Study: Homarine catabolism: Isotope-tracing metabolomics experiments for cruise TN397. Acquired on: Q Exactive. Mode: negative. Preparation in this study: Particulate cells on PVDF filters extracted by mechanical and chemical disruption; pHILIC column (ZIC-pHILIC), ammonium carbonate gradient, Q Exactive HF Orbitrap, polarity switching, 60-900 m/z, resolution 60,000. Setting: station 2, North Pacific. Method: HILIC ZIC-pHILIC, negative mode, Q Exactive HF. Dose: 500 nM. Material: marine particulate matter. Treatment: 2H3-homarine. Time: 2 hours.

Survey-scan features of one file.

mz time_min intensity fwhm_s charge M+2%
323.223 1.34 1.1e5 10 - -
88.003 1.34 9.8e4 18 - -
241.145 1.34 9.0e4 7 - -
271.228 1.34 8.4e4 8 - -
353.010 1.34 8.0e4 7 - -
197.154 1.34 8.0e4 5 - -
331.192 1.34 7.8e4 12 - -
85.003 1.34 5.1e4 8 - -
185.154 1.35 2.0e5 9 - -
313.181 1.35 1.2e5 9 - -
61.036 1.35 1.1e5 36 - -
215.165 1.35 9.1e4 12 - -
329.176 1.35 8.0e4 13 - -
287.166 1.35 6.2e4 6 - -
267.197 1.35 5.9e4 6 - -
251.052 1.35 5.9e4 5 - -
249.046 1.35 5.3e4 5 - -
195.139 1.35 4.9e4 6 - -
305.176 1.37 1.1e5 11 - -
263.166 1.37 9.0e4 9 - -
315.197 1.37 7.5e4 5 - -
241.181 1.37 6.8e4 10 - -
283.192 1.37 5.3e4 6 - -
129.055 1.37 4.3e4 9 - -
333.208 1.38 1.9e5 13 - -
256.237 1.38 1.6e5 109 - -
179.071 1.38 1.2e5 7 - -
203.013 1.38 9.1e4 5 - -
249.150 1.38 7.5e4 6 - -
285.208 1.38 5.8e4 8 - -
119.010 1.38 4.7e4 4 - -
118.992 1.40 2.8e5 5 - -
187.133 1.40 1.2e5 6 - -
243.197 1.40 7.1e4 9 - -
297.171 1.40 6.6e4 7 - -
91.039 1.40 6.6e4 14 - -
315.161 1.40 4.5e4 5 - -
377.234 1.41 1.7e5 9 - -
109.051 1.41 1.0e5 30 - -
117.019 1.41 1.0e5 17 - -
174.067 1.41 6.6e4 28 - -
203.093 1.41 6.6e4 11 - -
307.192 1.41 6.2e4 12 - -
187.073 1.41 5.3e4 5 - -
98.966 1.43 3.2e5 35 - -
213.149 1.43 9.7e4 9 - -
239.140 1.43 7.0e4 73 - -
227.165 1.43 6.3e4 5 - -
123.019 1.43 4.7e4 6 - -
173.118 1.44 2.7e5 6 - -
200.094 1.44 1.5e5 24 - -
94.040 1.44 1.4e5 10 - -
199.134 1.44 1.3e5 11 - -
95.060 1.44 1.1e5 27 - -
119.035 1.44 9.3e4 15 - -
112.014 1.44 9.2e4 22 - -
125.071 1.44 9.0e4 9 - -
253.145 1.44 8.1e4 6 - -
123.030 1.44 7.4e4 13 - -
93.045 1.44 7.4e4 5 - -
201.089 1.44 7.3e4 17 - -
80.024 1.44 6.7e4 8 - -
149.083 1.44 6.4e4 4 - -
299.166 1.44 6.4e4 8 - -
99.044 1.44 6.1e4 6 - -
68.024 1.46 1.0e5 31 - -
288.998 1.46 9.7e4 5 - -
239.106 1.46 7.1e4 83 - -
61.001 1.47 5.0e5 10 - -
313.145 1.47 2.1e5 8 - -
177.092 1.47 1.4e5 8 - -
221.082 1.47 1.0e5 5 - -
61.037 1.47 7.0e4 15 - -
155.107 1.47 4.9e4 5 - -
205.160 1.49 1.8e5 32 - -
351.218 1.49 9.5e4 13 - -
199.097 1.49 8.7e4 7 - -
197.118 1.49 6.5e4 4 - -
225.007 1.51 3.4e5 6 - -
61.115 1.51 3.1e5 21 - -
208.990 1.51 1.5e5 6 - -
185.118 1.51 8.9e4 15 - -
114.935 1.51 7.6e4 10 - -
211.280 1.51 7.3e4 6 - -
129.055 1.51 5.9e4 8 - -
141.001 1.52 1.8e5 9 - -
61.004 1.52 1.4e5 27 - -
212.133 1.52 8.5e4 7 - -
134.059 1.52 6.9e4 21 - -
319.140 1.54 4.3e5 7 - -
159.102 1.54 1.5e5 6 - -
183.102 1.54 1.3e5 15 - -
148.112 1.54 8.4e4 18 - -
228.070 1.54 6.5e4 5 - -
311.187 1.55 2.4e5 8 - -
179.034 1.55 1.7e5 7 - -
117.020 1.55 1.2e5 10 - -
173.023 1.55 1.2e5 6 - -
216.089 1.55 1.0e5 8 - -
141.091 1.55 8.7e4 8 - -
283.638 1.55 8.3e4 16 - -
283.630 1.55 5.3e4 13 - -
375.166 1.57 1.3e5 10 - -
163.076 1.57 7.6e4 17 - -
157.011 1.57 6.2e4 14 - -
210.059 1.58 1.8e5 31 - -
243.172 1.58 1.6e5 9 - -
149.083 1.58 6.4e4 6 - -
214.969 1.60 3.4e5 6 - -
165.019 1.60 1.5e5 6 - -
216.966 1.60 1.1e5 5 - -
201.149 1.60 1.1e5 7 - -
101.023 1.60 6.1e4 5 - -
159.007 1.62 1.9e5 6 - -
151.039 1.62 9.1e4 14 - -
74.993 1.62 6.2e4 20 - -
99.008 1.62 4.5e4 26 - -
197.082 1.63 3.6e5 6 - -
129.091 1.63 3.5e5 7 - -
242.176 1.63 2.8e5 6 - -
147.030 1.63 7.8e4 8 - -
88.003 1.65 8.2e4 5 - -
171.102 1.66 4.8e5 14 - -
145.086 1.68 2.0e5 5 - -
196.170 1.68 5.5e4 6 - -
207.012 1.69 3.0e5 6 - -
229.156 1.69 1.6e5 10 - -
89.042 1.69 6.3e4 11 - -
119.049 1.69 6.0e4 15 - -
228.070 1.69 5.3e4 20 - -
146.054 1.69 5.2e4 8 - -
112.985 1.71 2.1e5 6 - -
203.093 1.71 7.4e4 8 - -
199.098 1.71 6.5e4 4 - -
142.099 1.71 5.5e4 7 - -
155.035 1.71 5.5e4 6 - -
174.067 1.71 4.9e4 9 - -
215.093 1.72 1.1e5 7 - -
183.067 1.72 8.5e4 7 - -
121.059 1.72 5.7e4 15 - -
99.055 1.72 4.6e4 8 - -
300.182 1.74 2.0e5 10 1 -
227.092 1.74 1.2e5 11 - -
336.328 1.74 7.0e4 12 - -
125.060 1.74 6.4e4 5 - -
147.084 1.75 9.7e4 6 - -
152.035 1.75 8.7e4 11 - -
216.909 1.75 7.5e4 8 - -
127.075 1.75 5.3e4 7 - -
255.088 1.77 3.5e5 6 - -
61.027 1.77 1.1e5 17 - -
187.134 1.77 6.2e4 9 - -
153.091 1.77 4.6e4 16 - -
109.941 1.77 4.5e4 13 - -
115.075 1.78 5.0e5 5 - -
61.004 1.78 1.6e5 6 - -
199.007 1.78 1.1e5 5 - -
223.097 1.78 7.5e4 7 - -
85.040 1.78 7.1e4 12 - -
71.013 1.78 6.7e4 26 - -
224.985 1.80 2.3e5 6 - -
155.071 1.80 6.1e4 15 - -
112.014 1.80 4.6e4 9 - -
160.084 1.81 9.8e4 8 - -
107.049 1.81 8.0e4 17 - -
277.129 1.81 6.4e4 12 - -
137.023 1.83 3.0e5 5 - -
129.055 1.83 2.3e5 14 - -
239.140 1.83 8.4e4 52 - -
238.128 1.83 6.8e4 16 - -
143.070 1.83 5.9e4 10 - -
179.034 1.84 1.1e5 7 - -
180.033 1.84 8.6e4 5 - -
169.014 1.84 6.7e4 6 - -
165.091 1.84 6.3e4 9 - -
187.097 1.84 5.5e4 21 - -
305.124 1.86 1.3e5 7 - -
228.089 1.86 6.9e4 22 - -
163.039 1.88 1.2e5 8 - -
159.102 1.88 7.9e4 4 - -
117.091 1.88 4.7e4 9 - -
98.955 1.89 5.5e5 14 - -
171.011 1.89 3.8e5 5 - -
61.004 1.89 1.3e5 7 - -
82.960 1.89 6.5e4 62 - -
169.050 1.91 9.1e4 12 - -
117.045 1.91 6.2e4 5 - -
176.057 1.91 6.0e4 8 - -
164.046 1.91 5.7e4 12 - -
96.019 1.91 4.6e4 15 - -
138.019 1.92 1.4e5 14 - -
213.089 1.92 1.0e5 12 - -
208.110 1.92 7.9e4 11 - -
191.093 1.92 7.3e4 19 - -
204.089 1.92 7.0e4 24 - -
203.093 1.92 6.7e4 29 - -
210.078 1.92 6.3e4 5 - -
196.062 1.92 5.5e4 18 - -
199.073 1.92 5.2e4 35 - -
152.082 1.92 5.1e4 6 - -
219.052 1.94 1.9e5 6 - -
131.070 1.95 4.0e5 6 - -
98.966 1.95 2.6e5 6 - -
245.103 1.95 1.4e5 13 - -
61.036 1.95 9.0e4 21 - -
61.037 1.95 8.6e4 14 - -
146.046 1.95 7.3e4 41 - -
139.003 1.95 5.9e4 6 - -
61.027 1.97 1.1e5 11 - -
213.043 1.97 6.9e4 6 - -
134.054 1.97 5.2e4 9 - -
125.060 1.97 4.5e4 7 - -
221.155 2.00 7.6e4 38 - -
121.059 2.00 5.9e4 15 - -
116.933 2.00 4.8e4 21 - -
157.086 2.01 1.4e5 24 - -
143.070 2.01 1.3e5 6 - -
173.118 2.01 1.2e5 7 - -
61.005 2.01 1.2e5 27 - -
109.065 2.01 6.2e4 4 - -
157.011 2.01 5.5e4 15 - -
227.202 2.01 5.1e4 30 - -
196.028 2.01 4.8e4 4 - -
215.009 2.01 4.4e4 10 - -
141.018 2.03 6.6e4 7 - -
98.966 2.04 2.3e5 6 - -
210.078 2.04 5.9e4 12 - -
74.993 2.04 5.2e4 6 - -
249.178 2.04 5.0e4 14 - -
215.118 2.06 6.0e4 10 - -
167.034 2.06 5.9e4 5 - -
144.976 2.06 5.6e4 8 - -
139.937 2.06 4.9e4 26 - -
129.030 2.06 4.7e4 10 - -
127.039 2.07 4.4e4 8 - -
61.017 2.09 5.4e5 8 - -
115.039 2.09 2.8e5 5 - -
248.767 2.10 7.0e4 17 - -
91.039 2.10 5.8e4 28 - -
76.987 2.12 3.1e5 7 - -
193.108 2.12 1.6e5 7 - -
61.027 2.12 1.0e5 16 - -
105.055 2.12 8.6e4 6 - -
235.109 2.12 7.7e4 13 - -
71.013 2.12 7.3e4 40 - -
85.003 2.12 5.9e4 8 - -
176.082 2.12 5.9e4 31 - -
99.055 2.12 5.5e4 17 - -
247.119 2.12 5.3e4 5 - -
67.029 2.13 4.0e5 5 - -
108.019 2.13 3.6e5 5 - -
69.008 2.13 3.4e5 7 - -
84.019 2.13 2.9e5 4 - -
125.035 2.13 2.5e5 4 - -
98.966 2.13 2.4e5 6 - -
98.035 2.13 1.8e5 5 - -
140.046 2.13 1.7e5 4 - -
117.019 2.13 1.5e5 4 - -
165.077 2.13 1.5e5 9 - -
94.040 2.13 1.5e5 4 - -
162.902 2.13 1.5e5 8 - -
96.008 2.13 1.4e5 8 - -
137.046 2.13 1.4e5 6 - -
115.050 2.13 1.3e5 5 - -
139.050 2.13 1.2e5 6 - -
85.040 2.13 1.2e5 5 - -
119.035 2.13 1.1e5 7 - -
191.093 2.13 1.1e5 6 - -
80.024 2.13 9.9e4 6 - -
164.899 2.13 9.7e4 7 - -
123.019 2.13 8.9e4 37 - -
94.004 2.13 8.6e4 5 - -
147.030 2.13 8.5e4 29 - -
188.057 2.13 7.4e4 26 - -
164.046 2.13 7.2e4 5 - -
174.067 2.13 7.2e4 13 - -
191.057 2.13 7.2e4 4 - -
123.030 2.13 6.7e4 14 - -
149.082 2.13 6.7e4 20 - -
155.035 2.13 6.7e4 29 - -
178.062 2.13 5.6e4 17 - -
132.019 2.13 5.1e4 10 - -
110.071 2.13 4.9e4 12 - -
193.073 2.13 4.5e4 6 - -
201.077 2.15 1.1e5 9 - -
114.935 2.15 9.3e4 46 - -
261.135 2.15 7.8e4 5 - -
275.114 2.15 4.9e4 7 - -
241.073 2.18 8.0e4 25 - -
213.089 2.19 7.4e4 16 - -
128.083 2.19 7.2e4 6 - -
117.019 2.19 7.0e4 5 - -
97.065 2.21 6.7e4 6 - -
146.054 2.21 5.3e4 8 - -
93.000 2.22 3.2e5 5 - -
74.990 2.22 2.5e5 5 - -
201.124 2.22 2.3e5 6 - -
92.021 2.22 2.2e5 5 - -
93.018 2.22 1.4e5 5 - -
199.061 2.22 1.4e5 14 - -
156.996 2.22 1.3e5 5 - -
283.119 2.22 1.0e5 9 - -
214.081 2.22 7.6e4 25 - -
141.055 2.22 4.7e4 11 - -
238.128 2.24 5.9e4 14 - -
185.045 2.24 5.4e4 9 - -
189.018 2.25 8.4e4 5 - -
61.043 2.25 5.8e4 33 - -
187.061 2.27 3.3e5 7 - -
208.110 2.27 3.0e5 5 - -
111.008 2.27 2.1e5 5 - -
159.102 2.27 1.7e5 4 - -
173.045 2.27 1.6e5 8 - -
218.068 2.27 1.2e5 4 - -
231.135 2.27 1.2e5 5 - -
152.985 2.27 1.0e5 5 - -
158.082 2.27 9.4e4 7 - -
79.956 2.27 9.2e4 60 - -
231.087 2.27 8.5e4 4 - -
127.039 2.27 6.2e4 9 - -
314.085 2.27 6.2e4 5 - -
215.009 2.27 5.2e4 6 - -
229.071 2.27 4.9e4 5 - -
115.014 2.27 4.8e4 5 - -
129.055 2.28 5.3e5 4 - -
357.062 2.28 4.4e5 4 - -
117.055 2.28 3.5e5 5 - -
122.035 2.28 3.5e5 5 - -
172.061 2.28 2.9e5 5 - -
99.008 2.28 2.4e5 4 - -
221.068 2.28 2.1e5 4 - -
101.023 2.28 1.1e5 5 - -
99.044 2.28 9.3e4 6 - -
97.028 2.28 8.6e4 7 - -
141.001 2.28 8.3e4 6 - -
113.023 2.28 8.1e4 11 - -
111.044 2.28 7.8e4 5 - -
96.044 2.28 6.2e4 7 - -
187.098 2.28 4.8e4 7 - -
196.063 2.28 4.7e4 11 - -
289.093 2.30 3.2e5 5 - -
217.119 2.30 1.3e5 5 - -
127.003 2.30 1.2e5 5 - -
143.034 2.30 8.6e4 8 - -
251.104 2.30 7.5e4 4 - -
150.030 2.30 6.7e4 45 - -
145.086 2.30 5.8e4 11 - -
112.014 2.30 5.4e4 34 - -
239.113 2.30 5.1e4 64 - -
61.036 2.31 8.8e4 12 - -
227.105 2.31 7.9e4 28 - -
90.970 2.31 6.1e4 14 - -
134.046 2.33 8.4e4 21 - -
75.008 2.34 4.9e5 51 - -
169.098 2.34 2.1e5 48 - -
88.987 2.34 5.6e4 12 - -
249.970 2.36 2.3e5 268 - -
61.027 2.36 1.0e5 10 - -
74.993 2.36 9.2e4 19 - -
194.927 2.36 7.9e4 11 - -
117.019 2.36 7.2e4 18 - -
216.909 2.39 4.9e4 16 - -
308.048 2.41 8.2e4 16 - -
116.928 2.42 2.6e5 167 - -
122.035 2.45 4.0e5 10 - -
178.062 2.45 5.8e4 4 - -
121.059 2.45 5.6e4 21 - -
214.081 2.47 5.5e4 8 - -
61.005 2.48 1.2e5 15 - -
164.046 2.48 6.7e4 32 - -
191.093 2.48 6.6e4 14 - -
157.011 2.50 5.9e4 15 - -
154.998 2.51 8.7e4 8 - -
155.036 2.51 6.4e4 14 - -
187.073 2.51 5.9e4 16 - -
61.001 2.53 2.3e5 4 - -
122.024 2.54 3.0e5 21 - -
61.036 2.54 1.1e5 13 - -
61.027 2.57 9.7e4 10 - -
99.044 2.57 5.7e4 16 - -
206.047 2.57 4.7e4 17 - -
98.966 2.59 2.8e5 6 - -
213.089 2.59 7.9e4 16 - -
176.082 2.59 4.8e4 7 - -
114.935 2.60 9.3e4 5 - -
93.000 2.60 5.3e4 11 - -
76.987 2.62 4.8e5 4 - -
119.035 2.62 9.4e4 5 - -
100.003 2.62 7.0e4 13 - -
151.050 2.62 5.7e4 14 - -
129.030 2.62 5.4e4 11 - -
154.061 2.62 5.1e4 18 - -
473.283 2.62 5.1e4 9 - -
191.057 2.62 5.1e4 22 - -
227.202 2.62 5.0e4 8 - -
99.055 2.62 4.8e4 12 - -
87.044 2.63 3.2e5 11 - -
98.966 2.63 2.1e5 5 - -
61.026 2.63 7.8e4 24 - -
117.091 2.63 4.8e4 16 - -
